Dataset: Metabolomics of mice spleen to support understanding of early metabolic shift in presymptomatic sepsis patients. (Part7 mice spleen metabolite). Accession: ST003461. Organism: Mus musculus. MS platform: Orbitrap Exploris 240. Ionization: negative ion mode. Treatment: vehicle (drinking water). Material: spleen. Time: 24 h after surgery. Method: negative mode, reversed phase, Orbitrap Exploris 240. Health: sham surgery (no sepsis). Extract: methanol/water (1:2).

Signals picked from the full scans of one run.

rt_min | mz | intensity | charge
6.24 | 423.202 | 3.5e5 | 1
6.24 | 225.897 | 3.2e5 | -
6.24 | 331.141 | 2.5e5 | -
6.24 | 450.221 | 1.8e5 | -
6.24 | 790.390 | 1.6e5 | 1
6.24 | 387.225 | 1.5e5 | -
6.24 | 373.209 | 1.5e5 | -
6.24 | 400.134 | 1.2e5 | -
6.24 | 559.774 | 1.2e5 | 2
6.24 | 433.231 | 1.1e5 | -
6.24 | 322.118 | 1.1e5 | -
6.24 | 125.873 | 9.0e4 | -
6.24 | 446.208 | 6.0e4 | -
6.24 | 450.149 | 6.0e4 | -
6.24 | 527.255 | 5.7e4 | -
6.25 | 498.341 | 2.6e5 | -
6.25 | 406.050 | 2.2e5 | 1
6.25 | 322.141 | 2.0e5 | -
6.25 | 444.196 | 2.0e5 | 1
6.25 | 375.121 | 1.4e5 | -
6.25 | 312.193 | 1.1e5 | -
6.25 | 396.022 | 1.1e5 | -
6.25 | 376.209 | 7.1e4 | -
6.25 | 391.199 | 5.6e4 | -
6.26 | 387.189 | 2.0e5 | -
6.26 | 389.183 | 1.8e5 | 1
6.26 | 366.180 | 1.8e5 | -
6.26 | 341.183 | 1.5e5 | -
6.26 | 275.104 | 8.2e4 | -
6.26 | 315.096 | 7.9e4 | -
6.26 | 392.031 | 7.8e4 | -
6.26 | 407.107 | 7.1e4 | -
6.26 | 553.300 | 6.8e4 | -
6.26 | 309.109 | 6.6e4 | -
6.27 | 538.300 | 4.3e5 | 1
6.27 | 805.925 | 3.8e5 | 2
6.27 | 814.350 | 3.0e5 | 1
6.27 | 135.902 | 2.6e5 | -
6.27 | 458.299 | 1.1e5 | -
6.27 | 137.899 | 9.9e4 | -
6.27 | 429.236 | 8.8e4 | -
6.27 | 755.401 | 8.3e4 | -
6.27 | 525.268 | 6.1e4 | -
6.28 | 414.186 | 2.0e5 | -
6.28 | 164.072 | 1.6e5 | -
6.28 | 393.091 | 1.4e5 | -
6.28 | 672.364 | 1.3e5 | -
6.28 | 301.081 | 1.2e5 | -
6.28 | 379.024 | 1.1e5 | -
6.28 | 605.295 | 1.1e5 | 1
6.28 | 314.172 | 7.1e4 | -
6.28 | 378.167 | 5.6e4 | -
6.30 | 344.219 | 4.4e5 | -
6.30 | 372.214 | 4.1e5 | -
6.30 | 358.198 | 3.4e5 | -
6.30 | 83.152 | 2.2e5 | -
6.30 | 775.318 | 1.8e5 | -
6.30 | 83.208 | 1.8e5 | -
6.30 | 311.943 | 1.3e5 | -
6.30 | 346.162 | 1.2e5 | -
6.30 | 298.177 | 1.2e5 | -
6.30 | 332.164 | 1.1e5 | -
6.30 | 336.170 | 1.1e5 | -
6.30 | 387.139 | 1.1e5 | -
6.30 | 820.935 | 1.0e5 | -
6.30 | 112.988 | 7.2e4 | -
6.31 | 778.928 | 4.9e5 | 2
6.31 | 300.193 | 4.3e5 | 1
6.31 | 503.309 | 2.0e5 | -
6.32 | 512.230 | 3.7e5 | -
6.32 | 370.084 | 3.3e5 | 1
6.32 | 689.400 | 2.9e5 | 1
6.32 | 354.021 | 2.8e5 | -
6.32 | 346.198 | 2.5e5 | -
6.32 | 345.125 | 2.5e5 | -
6.32 | 356.018 | 1.9e5 | -
6.32 | 357.025 | 1.5e5 | -
6.32 | 274.120 | 1.5e5 | -
6.32 | 357.214 | 1.5e5 | -
6.32 | 556.300 | 1.4e5 | -
6.32 | 352.152 | 1.3e5 | -
6.32 | 546.212 | 1.3e5 | -
6.32 | 359.114 | 1.2e5 | -
6.32 | 529.283 | 1.1e5 | -
6.32 | 203.087 | 9.9e4 | -
6.33 | 319.052 | 4.0e5 | -
6.33 | 481.301 | 4.0e5 | -
6.33 | 608.367 | 3.9e5 | -
6.33 | 185.166 | 3.7e5 | -
6.33 | 536.310 | 2.4e5 | -
6.33 | 328.073 | 2.4e5 | -
6.33 | 596.378 | 2.3e5 | -
6.33 | 475.011 | 2.2e5 | -
6.33 | 355.028 | 2.1e5 | -
6.33 | 556.241 | 2.0e5 | -
6.33 | 265.133 | 1.8e5 | -
6.33 | 397.068 | 1.7e5 | -
6.33 | 415.220 | 1.6e5 | -
6.33 | 740.398 | 1.5e5 | 1
6.33 | 365.131 | 1.5e5 | -
6.33 | 480.208 | 1.4e5 | -
6.33 | 321.049 | 1.3e5 | -
6.33 | 220.065 | 1.2e5 | -
6.33 | 314.134 | 1.1e5 | -
6.33 | 316.152 | 1.1e5 | -
6.33 | 358.084 | 1.1e5 | -
6.33 | 306.146 | 9.8e4 | -
6.33 | 571.214 | 9.4e4 | -
6.33 | 626.225 | 8.4e4 | -
6.33 | 320.162 | 8.3e4 | -
6.33 | 312.079 | 7.8e4 | -
6.33 | 255.152 | 7.7e4 | -
6.33 | 695.295 | 7.3e4 | -
6.33 | 333.076 | 7.1e4 | -
6.33 | 698.825 | 6.5e4 | -
6.33 | 287.115 | 6.2e4 | -
6.33 | 342.123 | 5.6e4 | -
6.34 | 727.336 | 3.5e5 | 2
6.34 | 596.306 | 3.4e5 | 1
6.34 | 523.314 | 3.0e5 | -
6.34 | 314.209 | 2.1e5 | -
6.34 | 760.437 | 1.6e5 | -
6.34 | 796.413 | 1.5e5 | -
6.34 | 492.197 | 1.4e5 | -
6.34 | 806.442 | 1.3e5 | 1
6.34 | 442.066 | 9.4e4 | -
6.34 | 798.413 | 8.7e4 | -
6.34 | 362.054 | 8.0e4 | -
6.34 | 387.055 | 7.9e4 | -
6.34 | 318.044 | 7.1e4 | -
6.35 | 290.115 | 4.6e5 | -
6.35 | 834.402 | 3.2e5 | 2
6.35 | 859.444 | 2.0e5 | 2
6.35 | 560.367 | 2.0e5 | -
6.35 | 772.385 | 1.0e5 | -
6.35 | 621.362 | 8.8e4 | -
6.35 | 476.216 | 8.1e4 | -
6.35 | 328.188 | 5.8e4 | -
6.36 | 165.019 | 3.3e5 | -
6.36 | 625.819 | 3.2e5 | 2
6.36 | 691.817 | 2.0e5 | 2
6.36 | 427.176 | 1.7e5 | -
6.36 | 454.195 | 1.2e5 | -
6.36 | 380.183 | 1.0e5 | -
6.36 | 491.226 | 9.4e4 | -
6.36 | 708.826 | 6.7e4 | -
6.37 | 493.304 | 2.7e5 | -
6.37 | 505.192 | 2.6e5 | -
6.37 | 121.029 | 1.5e5 | -
6.37 | 636.306 | 1.3e5 | -
6.37 | 931.970 | 1.3e5 | 2
6.37 | 388.005 | 7.1e4 | -
6.37 | 430.177 | 6.0e4 | -
6.37 | 498.341 | 5.9e4 | -
6.38 | 679.822 | 4.6e5 | 2
6.38 | 402.178 | 4.6e5 | 1
6.38 | 595.271 | 4.3e5 | 1
6.38 | 317.126 | 4.1e5 | -
6.38 | 517.255 | 4.1e5 | -
6.38 | 408.063 | 3.4e5 | -
6.38 | 527.286 | 2.5e5 | -
6.38 | 648.301 | 2.3e5 | 2
6.38 | 481.278 | 2.1e5 | -
6.38 | 260.104 | 1.9e5 | 1
6.38 | 331.141 | 1.9e5 | -
6.38 | 398.034 | 1.8e5 | -
6.38 | 544.274 | 1.8e5 | -
6.38 | 762.429 | 1.4e5 | -
6.38 | 519.251 | 1.3e5 | 1
6.38 | 516.172 | 1.3e5 | -
6.38 | 528.268 | 1.1e5 | -
6.38 | 377.133 | 9.7e4 | -
6.38 | 540.262 | 9.7e4 | 1
6.38 | 259.130 | 7.7e4 | -
6.38 | 363.065 | 7.6e4 | -
6.38 | 772.459 | 7.3e4 | -
6.38 | 353.036 | 6.3e4 | -
6.38 | 710.398 | 6.2e4 | -
6.38 | 472.058 | 5.6e4 | -
6.39 | 364.188 | 4.9e5 | 1
6.39 | 755.367 | 3.9e5 | 2
6.39 | 803.367 | 2.6e5 | 2
6.39 | 346.181 | 1.6e5 | -
6.39 | 948.955 | 1.6e5 | 2
6.39 | 401.204 | 1.4e5 | -
6.39 | 607.795 | 1.1e5 | 2
6.39 | 463.220 | 1.0e5 | -
6.39 | 478.181 | 7.9e4 | -
6.39 | 594.351 | 7.9e4 | -
6.39 | 336.157 | 5.9e4 | -
6.40 | 293.114 | 4.8e5 | 1
6.40 | 709.859 | 4.2e5 | 2
6.40 | 261.088 | 3.8e5 | -
6.40 | 772.845 | 2.8e5 | 2
6.40 | 344.219 | 2.3e5 | 1
6.40 | 376.209 | 1.8e5 | -
6.40 | 473.208 | 1.5e5 | -
6.40 | 393.199 | 1.4e5 | 1
6.40 | 368.177 | 1.3e5 | -
6.40 | 913.436 | 1.1e5 | 2
6.40 | 784.421 | 7.2e4 | 2
6.40 | 438.037 | 6.9e4 | -
6.40 | 372.214 | 5.8e4 | -
6.40 | 456.294 | 5.6e4 | -
6.42 | 340.118 | 4.7e5 | -
6.42 | 539.258 | 3.6e5 | -
6.42 | 419.042 | 1.7e5 | -
6.42 | 336.106 | 1.4e5 | -
6.42 | 376.040 | 9.0e4 | -
6.42 | 409.013 | 8.9e4 | -
6.42 | 374.045 | 8.5e4 | -
6.42 | 342.106 | 5.7e4 | -
6.43 | 304.130 | 3.2e5 | -
6.43 | 647.327 | 3.1e5 | 2
6.43 | 406.050 | 2.6e5 | -
6.43 | 690.347 | 1.7e5 | 1
6.43 | 910.957 | 1.1e5 | -
6.43 | 127.870 | 9.7e4 | -
6.43 | 917.965 | 8.6e4 | 1
6.43 | 658.312 | 5.7e4 | -
6.44 | 100.934 | 4.2e5 | -
6.44 | 651.303 | 3.1e5 | 2
6.44 | 778.459 | 2.7e5 | 1
6.44 | 555.286 | 1.5e5 | -
6.44 | 869.920 | 1.1e5 | 2
6.45 | 407.144 | 4.4e5 | 1
6.45 | 438.073 | 3.8e5 | -
6.45 | 393.076 | 1.9e5 | -
6.45 | 383.047 | 1.8e5 | -
6.45 | 428.045 | 1.5e5 | -
6.45 | 300.136 | 1.5e5 | -
6.45 | 761.386 | 1.5e5 | 1
6.45 | 889.956 | 1.4e5 | -
6.45 | 346.198 | 1.4e5 | -
6.45 | 361.138 | 1.4e5 | -
6.45 | 360.178 | 8.7e4 | -
6.45 | 178.051 | 7.2e4 | -
6.46 | 961.481 | 2.8e5 | 2
6.46 | 954.473 | 2.8e5 | 2
6.46 | 332.125 | 2.7e5 | -
6.46 | 584.255 | 2.4e5 | -
6.46 | 362.172 | 1.8e5 | -
6.46 | 882.447 | 1.5e5 | 2
6.46 | 232.119 | 1.4e5 | -
6.46 | 373.209 | 1.4e5 | -
6.46 | 506.239 | 1.1e5 | -
6.46 | 334.178 | 9.2e4 | -
6.46 | 550.252 | 7.3e4 | -
6.46 | 419.241 | 7.1e4 | -
6.46 | 235.109 | 6.7e4 | -
6.46 | 146.082 | 6.3e4 | -
6.47 | 213.964 | 1.6e5 | -
6.47 | 428.202 | 1.3e5 | -
6.47 | 427.220 | 1.0e5 | -
6.47 | 798.940 | 7.6e4 | -
6.48 | 890.978 | 4.8e5 | 2
6.48 | 388.094 | 4.4e5 | 1
6.48 | 848.417 | 4.1e5 | 2
6.48 | 322.141 | 3.8e5 | 1
6.48 | 436.134 | 3.2e5 | 1
6.48 | 358.117 | 2.6e5 | -
6.48 | 378.065 | 2.2e5 | -
6.48 | 734.838 | 1.4e5 | 2
6.48 | 486.257 | 1.1e5 | -
6.48 | 357.214 | 9.5e4 | -
6.48 | 343.096 | 9.3e4 | -
6.48 | 385.137 | 8.6e4 | -
6.48 | 360.114 | 7.5e4 | -
6.48 | 246.992 | 7.5e4 | -
6.48 | 643.313 | 7.3e4 | -
6.48 | 333.068 | 6.8e4 | -
6.48 | 780.365 | 6.3e4 | -
6.49 | 686.830 | 4.1e5 | 2
6.49 | 368.142 | 1.9e5 | -
6.49 | 395.160 | 1.4e5 | -
6.49 | 348.158 | 9.6e4 | -
6.49 | 586.781 | 9.4e4 | 2
6.49 | 370.138 | 7.1e4 | -
6.50 | 456.294 | 4.6e5 | 1
6.50 | 375.121 | 4.3e5 | -
6.50 | 419.197 | 3.2e5 | -
6.50 | 396.022 | 3.1e5 | -
6.50 | 897.986 | 1.8e5 | 2
6.50 | 371.266 | 1.6e5 | -
6.50 | 427.256 | 1.3e5 | -
6.50 | 730.353 | 1.1e5 | 2
6.50 | 361.053 | 9.7e4 | -
6.50 | 398.018 | 9.5e4 | -
6.50 | 784.365 | 9.3e4 | -
6.50 | 329.115 | 9.3e4 | -
6.50 | 790.885 | 7.7e4 | 2
6.50 | 533.190 | 6.3e4 | -
6.51 | 318.110 | 2.9e5 | -
6.51 | 596.313 | 2.4e5 | 1
6.51 | 448.242 | 1.6e5 | 1
6.51 | 647.382 | 1.1e5 | -
6.51 | 431.251 | 1.0e5 | -
6.51 | 271.166 | 1.0e5 | -
6.51 | 507.319 | 1.0e5 | -
6.51 | 423.219 | 7.9e4 | -
6.51 | 112.989 | 6.8e4 | -
6.51 | 859.911 | 6.0e4 | 2
6.51 | 614.319 | 5.6e4 | -
6.53 | 377.133 | 4.3e5 | 1
6.53 | 307.130 | 3.5e5 | -
6.53 | 363.065 | 3.2e5 | 1
6.53 | 421.223 | 3.1e5 | -
6.53 | 331.128 | 2.7e5 | -
6.53 | 399.273 | 1.7e5 | -
6.53 | 353.036 | 1.6e5 | -
6.53 | 550.325 | 1.6e5 | -
6.53 | 388.005 | 1.4e5 | -
6.53 | 404.068 | 1.2e5 | -
6.53 | 399.115 | 1.1e5 | -
6.53 | 406.067 | 1.1e5 | -
6.53 | 389.013 | 1.0e5 | -
6.53 | 431.053 | 9.1e4 | -
6.53 | 151.040 | 8.8e4 | -
6.53 | 362.056 | 8.5e4 | -
6.53 | 300.099 | 7.3e4 | -
6.53 | 355.033 | 6.9e4 | -
6.53 | 390.002 | 6.8e4 | -
6.53 | 348.118 | 6.6e4 | -
6.53 | 392.219 | 6.4e4 | -
6.54 | 443.251 | 3.1e5 | -
6.54 | 916.460 | 2.9e5 | 3
6.54 | 651.302 | 2.7e5 | 2
6.54 | 440.035 | 1.7e5 | -
6.54 | 816.427 | 1.6e5 | -
6.54 | 878.118 | 1.6e5 | 3
6.54 | 722.831 | 1.3e5 | 2
6.54 | 358.198 | 9.7e4 | -
6.54 | 409.105 | 9.3e4 | -
6.54 | 608.368 | 8.9e4 | -
6.54 | 598.299 | 7.1e4 | -
6.54 | 598.234 | 6.3e4 | -
6.54 | 391.009 | 6.3e4 | -
6.54 | 695.303 | 5.9e4 | -
6.55 | 785.898 | 2.6e5 | 2
6.55 | 273.128 | 2.2e5 | -
6.55 | 760.426 | 1.6e5 | 1
6.55 | 188.093 | 1.5e5 | -
6.55 | 483.237 | 1.0e5 | -
6.55 | 357.145 | 9.0e4 | -
6.55 | 484.241 | 6.0e4 | -
6.55 | 145.051 | 5.6e4 | -
6.56 | 343.199 | 4.0e5 | 1
6.56 | 867.923 | 3.6e5 | 2
6.56 | 345.157 | 9.9e4 | -
6.56 | 457.192 | 9.0e4 | -
6.56 | 594.351 | 8.8e4 | -
6.56 | 821.381 | 7.6e4 | -
6.57 | 393.200 | 2.7e5 | -
6.57 | 416.144 | 1.7e5 | -
6.57 | 573.764 | 1.7e5 | 2
6.57 | 437.045 | 9.0e4 | -
6.57 | 501.218 | 8.0e4 | -
6.57 | 423.202 | 7.3e4 | -
6.58 | 833.957 | 4.1e5 | 2
6.58 | 574.383 | 3.9e5 | -
6.58 | 102.949 | 3.2e5 | -
6.58 | 366.180 | 3.1e5 | -
6.58 | 316.188 | 2.9e5 | 1
6.58 | 334.178 | 1.5e5 | -
6.58 | 447.074 | 1.4e5 | -
6.58 | 462.029 | 1.1e5 | -
6.58 | 389.186 | 9.1e4 | -
6.58 | 430.181 | 9.0e4 | -
6.58 | 402.076 | 8.4e4 | -
6.59 | 375.171 | 4.8e5 | -
6.59 | 357.164 | 3.5e5 | 1
6.59 | 571.314 | 3.5e5 | -
6.59 | 538.245 | 2.7e5 | 2
6.59 | 368.036 | 2.4e5 | 1
6.59 | 472.058 | 2.2e5 | -
6.59 | 427.060 | 2.0e5 | -
6.59 | 701.885 | 1.7e5 | 2
6.59 | 395.122 | 1.6e5 | -
6.59 | 279.148 | 1.2e5 | -
6.59 | 517.263 | 7.2e4 | -
6.59 | 627.295 | 7.2e4 | -
6.59 | 401.071 | 6.3e4 | -
6.60 | 586.268 | 4.4e5 | 1
6.60 | 576.239 | 3.5e5 | 1
6.60 | 343.096 | 2.8e5 | 1
6.60 | 456.295 | 2.7e5 | -
6.60 | 413.204 | 2.7e5 | -
6.60 | 311.159 | 2.7e5 | -
6.60 | 645.811 | 2.2e5 | 2
6.60 | 333.068 | 1.8e5 | -
6.60 | 544.372 | 1.8e5 | -
6.60 | 403.201 | 1.8e5 | 1
6.60 | 924.430 | 1.5e5 | 2
6.60 | 615.446 | 1.4e5 | -
6.60 | 615.409 | 1.3e5 | -
6.60 | 384.100 | 1.3e5 | -
6.60 | 485.224 | 1.2e5 | -
6.60 | 342.088 | 9.6e4 | -
6.60 | 386.099 | 9.5e4 | -
6.60 | 379.146 | 9.5e4 | -
